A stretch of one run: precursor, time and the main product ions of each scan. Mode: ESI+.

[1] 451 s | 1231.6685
(111.051, 46)
(155.070, 201)
(156.074, 31)
(173.081, 96)
(180.103, 76)
(191.091, 45)
(199.093, 53)
(205.113, 59)
(213.111, 35)
(217.104, 39)
(235.110, 31)
(305.187, 36)
(331.138, 95)
(345.153, 32)
(349.143, 111)
(367.158, 82)
(456.216, 179)
(510.228, 417)
(511.233, 176)
(619.350, 50)
(633.288, 52)
(635.315, 999)
(636.315, 389)
(637.314, 74)
(927.483, 43)
(939.499, 38)
(1229.666, 40)
(1231.674, 435)

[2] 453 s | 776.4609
(126.092, 40)
(155.071, 36)
(180.102, 999)
(181.105, 122)
(303.170, 69)
(305.185, 171)
(359.196, 231)
(360.198, 54)
(484.281, 866)
(485.284, 300)
(486.287, 61)

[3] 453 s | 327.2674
(105.070, 341)
(109.068, 331)
(109.102, 874)
(110.065, 381)
(121.102, 326)
(122.103, 341)
(123.043, 326)
(123.116, 321)
(125.093, 351)
(126.082, 391)
(131.002, 326)
(133.099, 361)
(135.122, 587)
(147.121, 698)
(161.133, 402)
(162.057, 572)
(170.165, 387)
(186.218, 598)
(188.162, 999)
(216.193, 346)
(220.109, 321)
(224.151, 356)
(251.148, 367)
(269.121, 477)
(274.047, 321)
(275.191, 321)
(289.258, 346)
(296.144, 377)

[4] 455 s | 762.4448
(99.041, 82)
(126.089, 58)
(155.071, 149)
(166.088, 49)
(167.086, 60)
(168.112, 62)
(173.082, 75)
(178.088, 79)
(180.101, 999)
(181.102, 122)
(273.149, 48)
(293.185, 53)
(299.130, 56)
(303.169, 56)
(304.161, 51)
(305.188, 92)
(328.112, 50)
(345.184, 330)
(346.186, 96)
(371.227, 61)
(373.196, 93)
(375.222, 48)
(413.264, 59)
(470.266, 784)
(470.365, 92)
(471.268, 381)
(517.159, 53)
(762.449, 72)

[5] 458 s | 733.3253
(143.026, 46)
(147.114, 60)
(159.061, 52)
(166.083, 49)
(168.101, 64)
(180.101, 144)
(217.116, 46)
(286.142, 54)
(294.184, 53)
(300.136, 46)
(305.191, 55)
(328.127, 50)
(357.158, 47)
(413.264, 71)
(427.249, 49)
(443.225, 49)
(505.120, 50)
(511.722, 53)
(565.292, 58)
(596.302, 111)
(597.308, 56)
(598.312, 58)
(599.313, 53)
(601.726, 46)
(661.312, 54)
(731.263, 44)
(731.434, 44)
(733.328, 999)

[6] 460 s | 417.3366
(105.071, 772)
(107.084, 446)
(109.102, 712)
(131.084, 602)
(133.099, 613)
(135.119, 397)
(145.102, 999)
(147.119, 852)
(149.131, 446)
(159.117, 985)
(161.134, 505)
(163.149, 510)
(187.145, 402)
(201.163, 551)
(211.145, 675)
(213.165, 370)
(215.177, 666)
(225.163, 416)
(227.179, 539)
(237.166, 381)
(241.195, 423)
(281.223, 402)
(289.160, 381)
(299.045, 418)
(357.281, 616)
(381.316, 379)
(399.334, 379)
(415.280, 386)

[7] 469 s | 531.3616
(130.072, 134)
(136.076, 204)
(140.064, 236)
(147.109, 183)
(161.092, 196)
(180.100, 430)
(202.078, 132)
(205.058, 203)
(227.118, 152)
(235.132, 145)
(238.081, 166)
(245.186, 183)
(286.139, 157)
(303.233, 143)
(307.186, 178)
(311.197, 132)
(387.283, 163)
(404.234, 142)
(413.277, 168)
(417.229, 152)
(434.198, 170)
(445.201, 234)
(473.271, 130)
(485.377, 140)
(511.315, 130)
(513.344, 173)
(529.355, 618)
(531.364, 999)

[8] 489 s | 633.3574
(95.048, 163)
(122.026, 285)
(125.055, 220)
(127.080, 261)
(130.087, 381)
(131.086, 278)
(143.050, 180)
(144.103, 210)
(147.117, 165)
(148.098, 167)
(149.111, 160)
(149.138, 171)
(155.070, 368)
(164.038, 175)
(170.065, 165)
(173.132, 186)
(187.137, 203)
(213.134, 160)
(255.156, 304)
(309.255, 158)
(335.199, 175)
(337.234, 193)
(373.278, 212)
(392.235, 203)
(411.262, 169)
(523.406, 160)
(631.478, 220)
(633.355, 999)

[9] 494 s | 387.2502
(107.085, 107)
(109.106, 100)
(119.085, 140)
(121.103, 167)
(133.101, 129)
(137.058, 103)
(145.102, 199)
(146.109, 122)
(147.116, 187)
(149.133, 187)
(157.101, 113)
(159.117, 189)
(185.132, 112)
(187.144, 110)
(197.135, 102)
(199.147, 179)
(209.127, 120)
(213.162, 102)
(225.158, 131)
(253.189, 125)
(307.243, 106)
(309.258, 297)
(325.250, 300)
(326.259, 103)
(337.247, 135)
(355.263, 151)
(371.246, 107)
(387.251, 999)

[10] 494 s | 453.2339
(107.089, 203)
(123.116, 209)
(131.079, 205)
(137.059, 929)
(139.051, 205)
(147.118, 266)
(151.077, 211)
(155.068, 387)
(156.092, 236)
(157.099, 200)
(159.113, 207)
(162.140, 247)
(163.076, 443)
(163.150, 196)
(173.129, 238)
(175.146, 236)
(177.090, 502)
(177.168, 212)
(189.129, 239)
(191.107, 275)
(191.179, 207)
(201.168, 207)
(215.187, 238)
(219.176, 351)
(247.169, 256)
(255.167, 227)
(413.265, 999)
(414.272, 425)

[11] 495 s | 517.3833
(101.061, 97)
(109.099, 192)
(143.087, 109)
(145.105, 191)
(168.102, 211)
(180.102, 132)
(187.149, 155)
(190.031, 93)
(219.139, 119)
(225.163, 109)
(251.133, 107)
(261.154, 134)
(279.166, 127)
(282.135, 112)
(288.218, 107)
(301.084, 101)
(313.175, 102)
(347.254, 127)
(364.259, 96)
(392.216, 106)
(417.340, 115)
(431.324, 97)
(487.382, 94)
(499.297, 95)
(514.350, 125)
(515.366, 421)
(515.455, 104)
(517.383, 999)

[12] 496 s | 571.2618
(105.066, 274)
(125.136, 161)
(141.058, 180)
(146.058, 190)
(148.075, 515)
(149.100, 208)
(155.072, 748)
(168.100, 392)
(173.079, 225)
(174.127, 188)
(189.120, 188)
(202.084, 633)
(203.092, 172)
(235.132, 200)
(269.147, 165)
(273.223, 170)
(275.168, 190)
(281.161, 419)
(293.181, 341)
(313.149, 276)
(315.168, 999)
(325.154, 170)
(327.170, 298)
(328.175, 180)
(333.223, 180)
(335.670, 163)
(364.669, 186)
(365.180, 166)

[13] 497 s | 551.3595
(124.076, 83)
(126.092, 48)
(136.112, 616)
(137.113, 73)
(180.102, 999)
(181.104, 106)
(259.180, 455)
(260.182, 88)
(301.192, 70)
(305.184, 66)
(426.274, 116)
(427.275, 53)

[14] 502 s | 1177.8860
(339.269, 97)
(357.283, 999)
(358.284, 556)
(359.286, 53)
(375.291, 350)
(376.293, 72)
(393.300, 34)
(767.582, 41)
(785.596, 241)
(786.597, 109)

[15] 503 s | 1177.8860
(339.269, 86)
(357.283, 999)
(358.284, 378)
(359.286, 47)
(375.291, 223)
(376.294, 58)
(785.596, 143)
(786.598, 63)

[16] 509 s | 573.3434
(146.057, 190)
(147.061, 36)
(148.072, 360)
(149.079, 60)
(155.070, 41)
(202.083, 999)
(203.087, 154)
(269.167, 49)
(271.180, 39)
(281.164, 152)
(282.174, 41)
(283.178, 85)
(315.169, 895)
(316.169, 230)
(317.173, 61)
(323.172, 69)
(327.168, 536)
(328.172, 122)
(448.254, 63)
(573.343, 301)

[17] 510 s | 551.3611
(126.092, 38)
(136.112, 283)
(180.102, 999)
(181.105, 101)
(259.180, 139)
(305.184, 48)
(426.272, 41)

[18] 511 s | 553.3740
(126.091, 56)
(136.112, 326)
(137.117, 55)
(180.101, 999)
(181.105, 153)
(259.180, 107)
(260.179, 45)
(261.197, 41)
(305.187, 41)

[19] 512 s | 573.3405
(95.049, 92)
(133.100, 122)
(135.073, 99)
(136.110, 128)
(139.111, 98)
(146.058, 174)
(148.073, 273)
(155.070, 400)
(168.107, 123)
(173.079, 158)
(180.112, 106)
(191.099, 95)
(202.082, 999)
(203.086, 426)
(223.074, 123)
(231.176, 99)
(281.160, 161)
(283.167, 105)
(313.153, 90)
(315.165, 837)
(316.169, 346)
(317.171, 101)
(327.167, 447)
(404.163, 94)
(437.264, 98)
(448.262, 138)
(571.357, 94)
(573.349, 320)

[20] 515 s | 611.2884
(109.100, 50)
(126.089, 68)
(155.068, 50)
(156.089, 52)
(167.142, 50)
(168.111, 51)
(176.121, 87)
(180.096, 98)
(181.120, 57)
(203.930, 52)
(214.074, 57)
(226.095, 50)
(276.167, 50)
(281.159, 49)
(287.169, 57)
(289.211, 57)
(291.174, 57)
(301.162, 64)
(313.170, 52)
(357.289, 59)
(433.178, 51)
(462.241, 52)
(485.276, 72)
(536.200, 50)
(552.266, 98)
(609.336, 60)
(609.383, 86)
(611.288, 999)

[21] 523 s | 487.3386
(96.096, 85)
(109.033, 105)
(121.099, 123)
(133.110, 99)
(145.102, 89)
(148.068, 107)
(149.092, 132)
(153.086, 105)
(159.115, 143)
(163.113, 89)
(169.104, 96)
(173.115, 88)
(179.063, 111)
(187.107, 120)
(188.087, 105)
(201.130, 131)
(213.118, 101)
(237.120, 95)
(249.180, 150)
(255.180, 89)
(335.251, 139)
(337.168, 88)
(360.963, 101)
(411.206, 160)
(484.319, 111)
(485.308, 247)
(485.345, 122)
(487.340, 999)

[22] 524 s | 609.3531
(119.088, 73)
(126.092, 73)
(177.089, 72)
(180.101, 58)
(189.092, 72)
(201.164, 70)
(215.110, 56)
(287.161, 65)
(299.146, 51)
(310.144, 64)
(316.166, 64)
(317.164, 49)
(328.160, 50)
(357.280, 58)
(358.263, 58)
(387.211, 60)
(431.243, 61)
(445.191, 55)
(449.261, 74)
(451.175, 52)
(466.239, 53)
(484.269, 999)
(485.272, 501)
(485.342, 69)
(486.263, 105)
(607.267, 53)
(607.319, 61)
(609.354, 385)

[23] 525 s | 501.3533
(84.993, 76)
(105.071, 100)
(107.048, 72)
(108.039, 70)
(109.071, 95)
(109.099, 93)
(113.056, 75)
(129.080, 80)
(133.100, 150)
(151.112, 80)
(159.116, 111)
(174.134, 76)
(177.126, 78)
(177.159, 99)
(189.127, 84)
(195.115, 73)
(223.180, 82)
(229.120, 75)
(337.265, 115)
(341.242, 81)
(439.318, 79)
(455.742, 77)
(458.190, 87)
(466.309, 75)
(485.367, 92)
(499.009, 73)
(499.318, 227)
(501.353, 999)

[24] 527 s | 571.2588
(95.051, 222)
(111.046, 256)
(123.041, 199)
(137.100, 350)
(148.074, 253)
(155.070, 999)
(159.115, 186)
(173.085, 186)
(183.032, 189)
(187.151, 194)
(191.139, 227)
(202.085, 917)
(205.121, 289)
(217.176, 186)
(221.152, 258)
(232.151, 199)
(276.187, 194)
(286.145, 319)
(315.169, 562)
(327.164, 355)
(332.154, 225)
(351.195, 212)
(359.220, 217)
(373.228, 263)
(397.271, 199)
(448.248, 210)
(569.267, 194)
(569.342, 215)

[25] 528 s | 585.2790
(109.102, 240)
(125.058, 267)
(155.070, 999)
(156.075, 153)
(159.068, 162)
(164.070, 162)
(166.085, 216)
(173.077, 376)
(180.103, 225)
(181.117, 157)
(195.092, 164)
(197.066, 155)
(205.110, 160)
(227.069, 151)
(231.177, 177)
(261.239, 212)
(267.152, 168)
(268.139, 164)
(285.128, 254)
(299.145, 164)
(309.080, 166)
(406.223, 184)
(433.215, 173)
(434.219, 153)
(447.248, 199)
(448.326, 155)
(533.322, 151)
(547.019, 157)

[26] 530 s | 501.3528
(133.104, 79)
(135.086, 50)
(135.115, 70)
(138.065, 52)
(139.076, 51)
(143.084, 47)
(157.799, 42)
(159.093, 50)
(162.095, 60)
(175.107, 44)
(187.143, 42)
(193.100, 42)
(195.131, 44)
(206.164, 65)
(223.095, 45)
(237.162, 42)
(259.157, 69)
(263.210, 44)
(275.098, 42)
(286.291, 45)
(297.234, 48)
(337.272, 89)
(408.852, 45)
(416.155, 42)
(445.326, 66)
(463.295, 53)
(499.342, 128)
(501.355, 999)

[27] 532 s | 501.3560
(102.061, 47)
(133.106, 70)
(140.065, 40)
(161.135, 46)
(167.111, 39)
(173.129, 59)
(183.094, 70)
(187.149, 41)
(195.139, 37)
(199.132, 38)
(204.140, 38)
(229.111, 37)
(237.151, 46)
(251.186, 37)
(275.143, 39)
(281.088, 41)
(329.200, 45)
(335.259, 47)
(337.272, 41)
(341.254, 65)
(346.196, 43)
(363.236, 38)
(451.306, 46)
(460.367, 42)
(484.383, 46)
(499.293, 40)
(499.343, 135)
(501.355, 999)

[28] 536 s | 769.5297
(155.068, 58)
(165.090, 128)
(166.080, 59)
(168.102, 99)
(177.093, 64)
(180.099, 103)
(203.099, 70)
(217.122, 79)
(328.161, 57)
(423.322, 137)
(441.330, 60)
(588.410, 75)
(589.341, 66)
(590.418, 999)
(590.492, 66)
(591.418, 388)
(592.441, 63)
(593.419, 63)
(606.410, 96)
(608.427, 856)
(609.436, 255)
(610.442, 74)
(626.442, 274)
(627.440, 112)
(715.512, 280)
(716.502, 198)
(733.513, 78)
(734.512, 60)

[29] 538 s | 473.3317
(95.084, 669)
(105.073, 478)
(119.087, 669)
(121.100, 511)
(123.116, 631)
(147.116, 517)
(149.092, 521)
(151.074, 440)
(151.115, 488)
(160.076, 559)
(163.070, 550)
(165.093, 999)
(175.149, 751)
(187.145, 574)
(189.160, 607)
(191.176, 803)
(201.167, 923)
(203.182, 531)
(205.121, 497)
(205.151, 488)
(219.176, 650)
(229.200, 445)
(235.167, 674)
(267.165, 454)
(297.267, 459)
(394.325, 492)
(409.332, 488)
(455.332, 464)

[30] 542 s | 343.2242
(95.085, 108)
(95.101, 96)
(98.980, 100)
(109.028, 88)
(110.107, 106)
(115.984, 94)
(119.084, 88)
(133.096, 136)
(135.113, 96)
(135.897, 91)
(141.125, 124)
(147.074, 94)
(149.135, 165)
(150.105, 109)
(180.086, 97)
(180.134, 93)
(195.075, 99)
(202.165, 99)
(210.151, 115)
(223.121, 111)
(229.090, 93)
(245.124, 118)
(249.186, 102)
(269.110, 93)
(296.097, 97)
(299.100, 102)
(325.217, 103)
(343.220, 999)

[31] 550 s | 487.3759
(98.988, 29)
(107.031, 25)
(127.076, 29)
(133.102, 37)
(135.083, 26)
(137.098, 54)
(145.100, 39)
(147.115, 32)
(149.096, 29)
(151.108, 28)
(161.140, 29)
(163.106, 39)
(165.092, 29)
(173.136, 29)
(175.146, 29)
(187.039, 26)
(187.119, 26)
(189.166, 29)
(217.149, 27)
(223.151, 25)
(239.107, 26)
(242.132, 32)
(322.726, 28)
(335.243, 39)
(426.351, 26)
(443.351, 26)
(485.326, 40)
(487.376, 999)

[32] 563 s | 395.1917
(97.029, 188)
(97.071, 151)
(109.103, 121)
(125.061, 178)
(128.991, 118)
(133.104, 183)
(134.098, 167)
(137.060, 237)
(145.100, 172)
(155.069, 999)
(156.071, 160)
(159.065, 121)
(167.024, 139)
(173.080, 320)
(175.153, 135)
(193.115, 155)
(205.124, 125)
(215.139, 234)
(220.180, 116)
(224.126, 137)
(227.181, 123)
(232.106, 121)
(272.118, 120)
(275.194, 120)
(279.225, 130)
(309.139, 165)
(338.966, 120)
(379.301, 206)

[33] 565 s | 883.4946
(153.110, 36)
(155.071, 96)
(163.150, 45)
(180.102, 464)
(181.110, 63)
(194.123, 36)
(197.135, 39)
(205.106, 49)
(287.139, 133)
(288.139, 47)
(299.139, 999)
(299.216, 37)
(300.138, 177)
(301.157, 46)
(305.185, 192)
(305.240, 39)
(306.187, 81)
(435.288, 37)
(454.300, 36)
(464.221, 75)
(466.225, 38)
(589.335, 44)
(591.317, 602)
(592.322, 266)
(593.329, 66)
(744.069, 36)
(756.368, 44)
(757.403, 36)

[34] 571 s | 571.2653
(112.078, 327)
(135.043, 199)
(136.124, 180)
(166.087, 311)
(173.064, 191)
(192.100, 888)
(193.102, 252)
(201.055, 325)
(225.054, 288)
(229.044, 220)
(249.176, 222)
(250.185, 204)
(255.064, 233)
(271.232, 187)
(286.145, 258)
(310.140, 315)
(336.158, 651)
(338.143, 424)
(339.141, 212)
(373.105, 218)
(402.112, 231)
(458.189, 235)
(459.202, 220)
(486.189, 999)
(487.191, 663)
(488.187, 204)
(547.309, 199)
(569.389, 241)

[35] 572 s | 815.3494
(141.057, 157)
(155.071, 486)
(156.068, 197)
(166.090, 136)
(171.118, 129)
(173.081, 182)
(191.093, 122)
(201.163, 162)
(267.142, 120)
(269.196, 133)
(310.171, 122)
(333.158, 129)
(361.658, 126)
(411.206, 122)
(441.297, 162)
(483.318, 150)
(528.905, 129)
(532.908, 131)
(533.256, 999)
(534.254, 438)
(535.274, 236)
(536.236, 126)
(572.340, 136)
(705.291, 208)
(723.299, 245)
(724.298, 145)
(813.487, 189)
(815.351, 971)

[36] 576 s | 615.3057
(95.089, 121)
(104.881, 138)
(137.130, 119)
(139.069, 124)
(148.077, 180)
(155.074, 399)
(180.101, 178)
(202.083, 999)
(203.087, 165)
(236.151, 145)
(241.236, 149)
(293.199, 141)
(311.133, 178)
(315.169, 913)
(316.167, 319)
(317.168, 189)
(327.164, 381)
(328.165, 151)
(331.259, 119)
(343.225, 559)
(344.234, 130)
(345.242, 672)
(346.237, 216)
(430.266, 121)
(547.186, 125)
(575.291, 145)
(613.307, 148)
(615.312, 125)

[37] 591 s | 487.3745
(93.098, 73)
(105.076, 78)
(111.115, 88)
(116.868, 79)
(118.091, 93)
(140.060, 77)
(145.101, 113)
(173.103, 75)
(175.157, 81)
(187.150, 115)
(201.168, 89)
(205.122, 119)
(205.156, 83)
(233.149, 95)
(245.065, 80)
(265.176, 79)
(274.199, 92)
(277.155, 98)
(279.232, 78)
(280.156, 74)
(309.220, 75)
(326.110, 86)
(399.319, 85)
(453.302, 89)
(467.311, 86)
(485.357, 349)
(485.807, 94)
(487.376, 999)

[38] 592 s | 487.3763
(121.106, 65)
(125.058, 65)
(147.118, 87)
(149.131, 74)
(150.098, 65)
(161.143, 73)
(162.025, 76)
(169.104, 81)
(179.143, 65)
(189.007, 65)
(201.082, 83)
(213.129, 81)
(221.125, 64)
(233.884, 69)
(241.191, 75)
(257.115, 74)
(261.204, 113)
(267.204, 77)
(280.153, 77)
(320.200, 67)
(322.274, 68)
(337.278, 83)
(353.236, 65)
(379.232, 77)
(469.332, 100)
(484.319, 74)
(485.354, 270)
(487.375, 999)

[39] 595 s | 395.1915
(93.063, 141)
(95.051, 151)
(97.030, 141)
(99.044, 133)
(109.028, 131)
(111.048, 141)
(115.074, 131)
(117.069, 135)
(121.091, 135)
(129.978, 141)
(131.980, 245)
(135.115, 185)
(143.089, 145)
(150.100, 149)
(155.071, 999)
(156.074, 263)
(173.074, 215)
(177.132, 131)
(186.043, 145)
(201.160, 219)
(234.179, 153)
(239.132, 147)
(272.132, 157)
(317.254, 133)
(359.137, 141)
(359.287, 179)
(371.261, 137)
(393.200, 149)

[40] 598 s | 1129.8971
(149.133, 33)
(195.137, 37)
(263.200, 30)
(323.273, 48)
(341.284, 130)
(342.287, 39)
(359.297, 999)
(360.298, 253)
(361.300, 37)

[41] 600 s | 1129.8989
(149.132, 35)
(195.137, 31)
(323.273, 46)
(341.284, 124)
(342.286, 30)
(359.296, 999)
(360.298, 198)

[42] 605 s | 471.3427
(95.087, 175)
(133.100, 124)
(135.123, 137)
(145.102, 132)
(149.131, 88)
(155.011, 92)
(159.118, 147)
(165.089, 226)
(175.140, 164)
(191.158, 97)
(196.076, 97)
(201.159, 118)
(203.175, 157)
(205.180, 100)
(213.173, 109)
(217.162, 130)
(257.117, 152)
(291.235, 98)
(299.144, 95)
(313.149, 101)
(315.232, 90)
(321.279, 107)
(408.337, 119)
(415.262, 143)
(433.261, 93)
(437.315, 100)
(453.304, 93)
(471.343, 999)

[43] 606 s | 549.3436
(180.101, 181)
(229.169, 75)
(257.164, 999)
(258.167, 226)

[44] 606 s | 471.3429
(98.987, 184)
(107.086, 248)
(109.099, 242)
(119.085, 154)
(121.096, 282)
(133.099, 188)
(135.119, 285)
(137.097, 178)
(141.083, 180)
(145.104, 223)
(149.135, 147)
(155.029, 162)
(161.130, 188)
(165.087, 227)
(171.118, 262)
(187.146, 223)
(199.152, 211)
(202.171, 147)
(203.125, 158)
(207.174, 260)
(213.167, 164)
(215.176, 160)
(284.160, 143)
(322.284, 195)
(409.357, 172)
(413.221, 252)
(435.324, 174)
(471.346, 999)

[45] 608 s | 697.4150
(123.118, 29)
(124.075, 30)
(135.120, 31)
(137.129, 50)
(149.126, 30)
(155.067, 60)
(163.120, 29)
(166.077, 34)
(181.104, 31)
(236.195, 29)
(267.233, 34)
(299.149, 32)
(307.084, 31)
(311.685, 28)
(319.225, 64)
(323.254, 69)
(359.310, 28)
(392.271, 30)
(396.170, 31)
(405.266, 42)
(445.237, 31)
(460.170, 29)
(639.401, 48)
(677.430, 33)
(683.630, 31)
(694.479, 39)
(695.426, 50)
(697.413, 999)

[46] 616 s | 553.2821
(119.059, 47)
(127.102, 44)
(128.865, 50)
(136.077, 49)
(171.095, 41)
(195.140, 47)
(205.121, 46)
(237.146, 41)
(243.202, 45)
(277.214, 63)
(431.223, 52)
(432.224, 57)
(433.226, 57)
(443.289, 46)
(467.244, 45)
(473.402, 44)
(476.287, 41)
(495.194, 44)
(507.267, 68)
(509.249, 106)
(510.261, 51)
(520.365, 42)
(525.280, 82)
(535.253, 52)
(550.392, 54)
(551.253, 54)
(551.354, 209)
(553.281, 999)

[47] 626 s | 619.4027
(133.101, 24)
(175.151, 19)
(180.101, 23)
(221.153, 21)
(259.129, 23)
(317.210, 32)
(319.222, 141)
(320.225, 50)
(321.146, 19)
(321.241, 38)
(322.251, 23)
(323.256, 591)
(324.259, 24)
(335.029, 20)
(359.263, 21)
(455.997, 25)
(539.827, 18)
(539.994, 33)
(558.008, 24)
(561.398, 99)
(562.411, 36)
(563.387, 18)
(617.381, 27)
(619.405, 999)

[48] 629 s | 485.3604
(128.052, 42)
(130.089, 31)
(131.082, 65)
(135.113, 35)
(145.094, 31)
(147.115, 30)
(150.099, 58)
(161.096, 40)
(164.103, 50)
(171.072, 34)
(176.107, 34)
(189.152, 58)
(240.090, 31)
(249.172, 31)
(254.146, 33)
(321.277, 222)
(322.270, 65)
(338.692, 31)
(339.220, 42)
(347.973, 39)
(357.234, 44)
(366.163, 44)
(375.223, 35)
(481.393, 47)
(482.365, 64)
(483.348, 41)
(483.397, 31)
(485.361, 999)

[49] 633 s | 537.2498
(165.087, 10)
(187.085, 9)
(209.106, 11)
(239.132, 11)
(259.172, 8)
(327.231, 10)
(339.226, 13)
(389.995, 9)
(405.204, 12)
(405.212, 14)
(406.216, 9)
(419.223, 16)
(420.213, 9)
(463.215, 12)
(464.226, 18)
(465.225, 15)
(465.385, 9)
(477.225, 9)
(478.234, 124)
(479.250, 26)
(480.247, 9)
(517.253, 12)
(517.339, 9)
(519.237, 10)
(520.248, 10)
(534.970, 9)
(535.332, 11)
(537.248, 999)

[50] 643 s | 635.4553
(141.123, 50)
(201.163, 42)
(221.075, 44)
(253.249, 53)
(268.879, 46)
(299.255, 79)
(319.250, 44)
(321.240, 274)
(335.159, 41)
(335.256, 100)
(336.267, 56)
(337.207, 648)
(337.273, 87)
(338.217, 148)
(341.220, 75)
(343.222, 46)
(348.192, 54)
(355.214, 999)
(356.222, 293)
(357.221, 43)
(373.226, 460)
(374.227, 116)
(377.229, 41)
(378.265, 49)
(629.240, 43)
(632.444, 44)
(633.427, 120)
(635.447, 275)

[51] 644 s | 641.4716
(99.045, 38)
(155.071, 78)
(167.145, 52)
(173.082, 44)
(177.156, 55)
(254.266, 43)
(264.229, 52)
(281.250, 46)
(282.255, 39)
(299.260, 79)
(321.240, 107)
(323.302, 39)
(340.244, 38)
(341.213, 68)
(341.677, 50)
(342.232, 48)
(343.221, 999)
(343.273, 61)
(344.225, 241)
(349.275, 98)
(357.231, 40)
(359.207, 59)
(362.213, 43)
(377.219, 38)
(566.268, 35)
(621.482, 39)
(639.268, 77)
(639.455, 36)

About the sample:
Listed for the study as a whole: Homo sapiens, Rattus norvegicus
Mass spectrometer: maXis
Preparation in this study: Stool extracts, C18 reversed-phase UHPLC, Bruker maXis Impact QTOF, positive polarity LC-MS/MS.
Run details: method: C18 RP-UHPLC, positive mode, Bruker maXis Impact; material: stool
Title: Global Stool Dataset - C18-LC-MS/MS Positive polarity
